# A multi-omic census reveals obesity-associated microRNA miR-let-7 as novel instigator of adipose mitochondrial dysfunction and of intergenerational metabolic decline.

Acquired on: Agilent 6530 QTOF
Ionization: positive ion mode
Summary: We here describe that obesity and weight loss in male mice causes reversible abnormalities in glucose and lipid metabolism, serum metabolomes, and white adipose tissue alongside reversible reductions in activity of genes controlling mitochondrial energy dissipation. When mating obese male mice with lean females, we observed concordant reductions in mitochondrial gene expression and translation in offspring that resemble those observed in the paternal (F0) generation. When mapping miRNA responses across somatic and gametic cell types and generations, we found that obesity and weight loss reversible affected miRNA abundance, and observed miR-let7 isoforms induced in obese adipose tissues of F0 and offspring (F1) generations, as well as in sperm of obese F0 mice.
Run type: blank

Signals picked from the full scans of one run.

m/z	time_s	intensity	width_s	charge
483.207	398	8.0e2	3	-
312.362	398	2.2e3	2	1
172.098	398	9.6e2	2	-
430.913	398	8.2e2	14	-
64.103	398	8.0e2	21	-
422.322	398	1.1e3	5	-
500.380	398	9.9e2	3	-
294.938	398	7.8e2	6	-
173.079	399	1.3e3	14	-
360.341	399	1.2e3	10	-
409.237	399	8.7e2	4	-
861.619	399	8.3e2	4	-
219.139	399	3.5e3	2	-
104.107	399	1.7e3	45	-
244.193	399	1.2e3	2	-
406.208	399	1.6e3	4	-
447.344	399	1.0e3	3	-
397.248	399	9.0e2	4	-
328.383	399	8.3e2	12	-
147.112	399	8.0e2	6	-
353.339	399	7.8e2	4	-
407.222	399	7.7e2	3	-
205.146	400	1.3e3	9	-
349.188	400	9.2e2	1	-
109.078	400	9.0e2	2	-
502.166	400	3.3e3	4	-
521.263	400	1.2e3	5	-
104.958	400	7.5e2	16	-
293.182	401	1.9e3	1	-
333.202	401	1.4e3	7	-
127.074	401	8.5e2	4	-
351.210	401	1.5e3	14	-
455.302	401	1.2e3	9	-
135.002	401	7.7e2	7	-
468.419	401	2.7e3	3	1
195.126	401	1.1e3	5	-
191.179	402	2.7e3	3	-
353.216	402	2.6e3	2	-
297.240	402	1.8e3	6	-
391.282	402	1.7e3	17	-
223.173	402	8.9e2	5	-
136.057	402	1.2e3	2	-
205.149	402	1.0e3	7	-
353.335	402	8.3e2	4	-
341.279	402	8.1e2	5	-
486.427	402	1.4e3	6	-
725.560	402	1.2e3	8	1
543.232	402	1.1e3	2	-
223.168	402	1.1e3	6	-
459.276	402	9.4e2	5	-
341.272	403	1.0e3	3	-
104.038	403	9.8e2	22	-
407.207	403	9.0e2	4	-
487.432	403	8.2e2	3	-
227.125	403	3.1e3	3	-
381.259	403	3.0e3	4	1
455.310	403	1.3e3	3	-
321.238	403	1.2e3	15	-
182.982	403	1.1e3	11	-
376.305	403	2.4e3	3	-
381.263	403	2.2e3	4	-
704.576	403	1.4e3	39	1
674.500	403	1.0e3	4	-
395.256	404	2.1e3	16	-
371.264	404	1.2e3	3	-
396.258	404	1.0e3	5	-
273.170	404	8.3e2	3	-
89.509	404	7.5e2	4	-
355.264	404	1.4e3	3	-
239.151	404	9.9e2	6	-
439.188	404	9.3e2	5	-
915.533	404	7.7e2	4	-
172.094	404	7.6e2	3	-
145.079	404	3.4e3	4	-
136.056	404	1.4e3	2	-
457.156	404	8.2e2	4	-
89.507	404	7.5e2	22	-
331.194	405	1.8e3	2	-
1034.746	405	1.8e3	3	1
143.959	405	1.2e3	6	-
261.131	405	1.0e3	5	-
332.324	405	9.5e2	2	-
330.264	405	9.2e2	1	-
147.108	405	9.1e2	3	-
399.356	405	2.6e3	2	-
393.247	405	2.5e3	12	-
746.441	405	1.8e3	3	1
388.391	405	1.4e3	2	1
864.507	405	1.3e3	4	1
314.265	405	9.3e2	6	-
586.414	405	8.8e2	4	-
910.579	405	8.6e2	6	1
386.382	405	7.9e2	4	-
108.078	405	7.6e2	24	-
147.077	405	1.6e3	5	-
274.272	405	1.2e3	17	-
100.156	406	3.0e3	35	-
304.301	406	8.4e2	5	-
351.215	406	1.4e3	7	-
426.311	406	9.4e2	5	-
367.238	406	9.3e2	5	-
122.092	406	2.8e3	22	-
358.257	406	2.0e3	2	-
355.268	406	1.2e3	3	-
358.261	407	2.0e3	3	-
281.247	407	1.5e3	13	-
178.122	407	1.5e3	37	-
319.225	407	1.4e3	6	-
211.168	407	1.1e3	2	-
407.219	407	8.3e2	3	-
118.086	408	1.3e3	17	-
203.143	408	1.3e3	2	-
223.990	408	1.0e3	13	-
396.265	408	8.1e2	6	-
271.157	408	7.9e2	2	-
147.112	408	8.8e2	12	-
430.915	408	7.6e2	4	-
136.054	409	1.4e3	13	-
775.552	409	9.9e2	3	1
116.107	409	9.8e2	17	-
172.095	409	9.7e2	6	-
273.169	409	8.8e2	8	-
409.235	409	8.5e2	3	-
243.136	409	7.9e2	3	-
672.486	409	8.5e2	3	-
158.154	410	1.6e3	18	-
173.079	410	9.7e2	2	-
195.124	410	1.5e3	25	-
355.263	410	1.3e3	5	-
411.250	410	1.1e3	4	-
543.231	410	1.1e3	5	-
353.243	410	1.0e3	6	-
422.321	410	1.7e3	4	-
243.133	410	1.5e3	5	-
281.250	410	1.1e3	4	-
314.270	410	9.6e2	6	-
64.104	410	9.5e2	11	-
758.568	410	7.7e2	16	-
229.273	410	7.5e2	3	-
339.264	410	7.4e2	5	-
352.339	411	2.8e3	19	-
482.223	411	7.9e2	5	-
167.033	411	7.4e2	5	-
457.157	411	1.2e3	9	-
405.298	411	1.0e3	6	-
136.052	411	1.6e3	7	-
333.202	411	9.7e2	8	-
407.214	411	8.0e2	2	-
173.076	412	1.1e3	4	-
470.358	412	7.6e2	1	-
360.339	413	1.1e3	11	-
335.210	413	1.1e3	2	-
429.259	413	8.4e2	3	-
104.039	413	7.7e2	3	-
922.543	413	1.5e3	5	1
426.318	413	1.1e3	5	-
809.445	413	8.8e2	3	-
924.579	413	7.5e2	1	-
694.143	413	1.7e3	2	-
804.485	413	1.7e3	5	1
809.438	413	1.2e3	4	-
307.189	413	9.9e2	3	-
309.131	413	9.2e2	8	-
339.269	413	8.4e2	4	-
217.105	414	2.8e3	66	-
257.303	414	1.5e3	17	-
430.918	414	9.6e2	6	-
923.543	414	9.4e2	5	-
341.362	414	9.3e2	7	-
294.182	414	8.8e2	4	-
304.299	414	8.7e2	11	-
128.150	414	7.8e2	9	-
703.573	414	2.8e3	51	-
861.610	414	1.3e3	29	-
487.173	414	1.2e3	4	-
968.623	414	1.0e3	4	1
722.500	414	7.6e2	15	-
367.239	414	7.5e2	3	-
315.195	414	1.8e3	3	-
197.155	414	1.3e3	1	-
276.168	414	1.1e3	10	-
459.281	414	8.9e2	4	-
558.417	414	8.2e2	3	-
731.601	414	7.9e2	15	-
124.087	415	1.7e3	41	-
327.201	415	1.3e3	7	-
274.274	415	9.6e2	9	-
894.486	415	7.4e2	14	-
418.305	415	7.4e2	4	-
371.261	415	1.5e3	9	-
261.134	415	1.5e3	14	-
341.282	415	9.8e2	2	-
327.080	415	3.6e3	3	-
393.247	415	3.2e3	6	1
316.244	415	7.7e2	2	-
145.079	416	3.2e3	11	-
319.224	416	2.1e3	16	-
353.248	416	1.2e3	3	-
409.225	416	1.2e3	7	-
411.249	416	9.5e2	6	-
644.458	416	9.4e2	3	-
470.365	416	1.2e3	2	-
173.079	416	9.2e2	10	-
422.326	416	2.1e3	8	-
321.216	416	1.1e3	2	-
340.357	417	2.5e3	3	-
407.214	417	8.5e2	3	-
353.242	417	1.1e3	6	-
341.355	417	1.1e3	3	-
732.556	417	9.2e2	7	-
418.299	417	9.0e2	11	-
459.273	417	7.9e2	2	-
435.335	417	7.5e2	10	-
413.265	417	7.4e2	4	-
122.093	417	2.9e3	3	-
243.137	417	1.6e3	5	-
135.003	417	8.8e2	21	-
104.038	417	8.3e2	12	-
353.337	417	7.5e2	6	-
297.242	418	1.7e3	14	-
276.165	418	1.3e3	3	-
281.249	418	8.8e2	5	-
340.362	418	2.2e3	9	-
458.278	418	1.5e3	12	-
899.444	418	1.3e3	34	-
276.230	418	1.1e3	3	-
159.025	418	1.1e3	19	-
331.205	418	8.3e2	3	-
162.907	419	1.3e3	31	-
182.983	419	1.0e3	14	-
509.287	419	7.6e2	6	-
59.061	419	2.5e3	7	-
555.318	419	1.7e3	1	-
396.322	419	9.5e2	3	-
294.940	419	8.2e2	12	-
325.225	419	3.5e3	2	-
366.239	419	2.4e3	2	-
367.239	419	1.3e3	4	-
360.340	419	1.1e3	11	-
725.555	419	1.1e3	23	1
708.471	419	8.0e2	2	-
383.204	420	9.9e2	15	-
833.591	420	7.5e2	5	1
158.152	420	1.1e3	3	-
332.326	420	9.3e2	2	-
341.358	420	8.9e2	8	-
238.181	420	1.5e3	13	-
221.154	421	2.3e3	3	-
238.179	421	1.3e3	3	-
205.142	421	8.0e2	8	-
90.508	421	3.1e3	35	-
448.344	421	8.3e2	3	-
261.131	421	1.8e3	13	-
64.104	421	1.0e3	42	-
140.067	421	8.4e2	2	-
284.327	421	7.9e2	4	-
107.967	421	7.9e2	28	-
678.467	421	7.7e2	5	-
810.559	421	7.5e2	11	-
981.603	421	7.4e2	4	-
944.995	422	1.7e3	26	-
276.170	422	1.1e3	5	-
487.175	422	8.8e2	7	-
867.487	422	8.8e2	3	1
339.268	422	8.6e2	3	-
1020.768	422	8.4e2	16	1
434.206	422	7.7e2	3	-
263.078	422	2.7e3	32	-
959.966	422	2.1e3	17	1
406.201	422	1.9e3	3	-
64.082	422	1.9e3	88	-
862.531	422	1.6e3	4	1
144.035	422	1.2e3	15	-
328.384	422	8.6e2	2	-
717.129	422	8.2e2	8	-
414.431	422	1.7e3	3	-
337.230	422	1.4e3	7	-
980.589	422	1.4e3	4	-
335.215	422	1.4e3	2	-
149.124	422	8.2e2	4	-
65.020	423	1.5e3	46	-
141.959	423	1.4e3	22	-
766.531	423	9.6e2	21	-
458.279	423	1.6e3	14	-
455.305	423	1.4e3	6	-
229.271	423	1.1e3	15	-
274.276	423	9.4e2	4	-
867.478	423	8.2e2	6	1
391.283	423	1.7e3	18	-
249.182	423	1.2e3	2	-
426.315	423	1.1e3	5	-
297.245	423	1.1e3	4	-
106.086	423	8.8e2	23	-
151.098	423	8.1e2	4	-
101.966	423	8.0e2	13	-
484.387	424	1.0e3	4	-
459.282	424	9.7e2	2	1
395.255	424	9.0e2	8	-
295.216	424	8.6e2	3	-
473.281	424	7.4e2	3	-
340.357	424	2.7e3	5	-
440.353	424	1.0e3	3	-
332.333	424	7.6e2	4	-
182.192	424	1.4e3	7	-
314.249	424	1.3e3	4	-
276.167	424	1.3e3	5	-
159.023	424	1.3e3	5	-
901.423	424	1.1e3	8	1
294.181	424	1.0e3	5	-
448.349	424	8.1e2	4	-
291.252	425	2.7e3	6	-
337.229	425	1.4e3	4	-
239.153	425	1.1e3	5	-
405.292	425	9.7e2	3	-
335.274	425	2.5e3	4	-
186.982	425	2.2e3	18	-
91.505	425	1.5e3	23	-
716.129	425	1.1e3	6	-
329.205	425	1.4e3	5	-
358.260	425	1.2e3	5	-
269.208	425	8.9e2	3	-
274.272	425	8.8e2	9	-
279.228	425	7.7e2	6	-
102.084	425	7.6e2	14	-
158.154	426	1.6e3	9	-
392.174	426	1.6e3	3	-
634.447	426	8.1e2	15	-
397.328	426	8.0e2	7	-
304.299	426	1.1e3	10	-
183.988	426	9.6e2	7	-
448.345	426	7.9e2	2	-
102.210	426	7.4e2	3	-
678.475	426	8.5e2	2	-
392.169	427	2.1e3	6	-
456.310	427	7.6e2	7	-
209.152	427	1.1e3	3	-
118.086	427	9.8e2	4	-
418.305	427	9.0e2	7	-
509.278	427	8.1e2	3	-
426.311	427	1.1e3	5	-
327.197	427	1.1e3	3	-
459.276	427	1.0e3	3	-
279.160	427	7.9e2	5	-
435.338	427	7.4e2	8	-
145.080	428	2.7e3	5	-
434.199	428	7.7e2	6	-
900.445	428	7.5e2	10	-
455.305	428	1.3e3	4	-
766.524	428	1.1e3	4	-
337.234	428	1.1e3	4	-
163.074	428	7.8e2	3	-
239.157	428	8.0e2	3	-
339.266	428	8.0e2	3	-
941.704	428	7.9e2	6	-
365.136	429	3.2e3	4	-
550.627	429	8.0e2	19	-
426.317	429	1.2e3	3	-
343.163	429	8.7e2	4	-
481.237	429	8.6e2	7	-
182.987	429	8.6e2	4	-
445.303	429	8.1e2	4	-
330.264	430	3.5e3	4	-
243.136	430	1.3e3	15	-
351.196	430	1.3e3	4	-
440.349	430	1.0e3	7	-
140.995	430	7.6e2	17	-
406.204	430	2.4e3	32	-
309.133	430	8.0e2	8	-
447.345	430	2.3e3	19	-
401.280	430	1.3e3	3	-
304.297	430	1.0e3	6	-
678.475	430	9.8e2	9	-
921.575	430	9.3e2	3	-
459.273	430	8.3e2	4	-
314.254	430	7.7e2	2	-
455.309	431	1.5e3	31	-
831.414	431	1.3e3	6	-
997.689	431	8.3e2	26	1
1038.625	431	1.1e3	2	-
298.347	431	8.6e2	7	-
418.297	431	7.9e2	7	-
391.283	431	1.9e3	6	-
257.306	431	1.1e3	4	-
107.967	431	9.2e2	17	-
925.521	431	8.9e2	4	-
920.566	432	1.9e3	6	-
576.409	432	1.1e3	3	-
238.181	432	9.9e2	14	-
1038.638	432	9.3e2	5	-
271.151	432	8.0e2	2	-
426.315	432	1.1e3	1	-
167.034	432	9.9e2	17	-
279.156	432	9.6e2	2	-
572.434	432	9.2e2	3	1
215.125	432	8.4e2	7	-
297.242	432	1.3e3	3	-
319.227	432	1.1e3	5	-
69.995	432	7.6e2	5	-
528.403	433	1.3e3	3	-
532.381	433	1.2e3	3	-
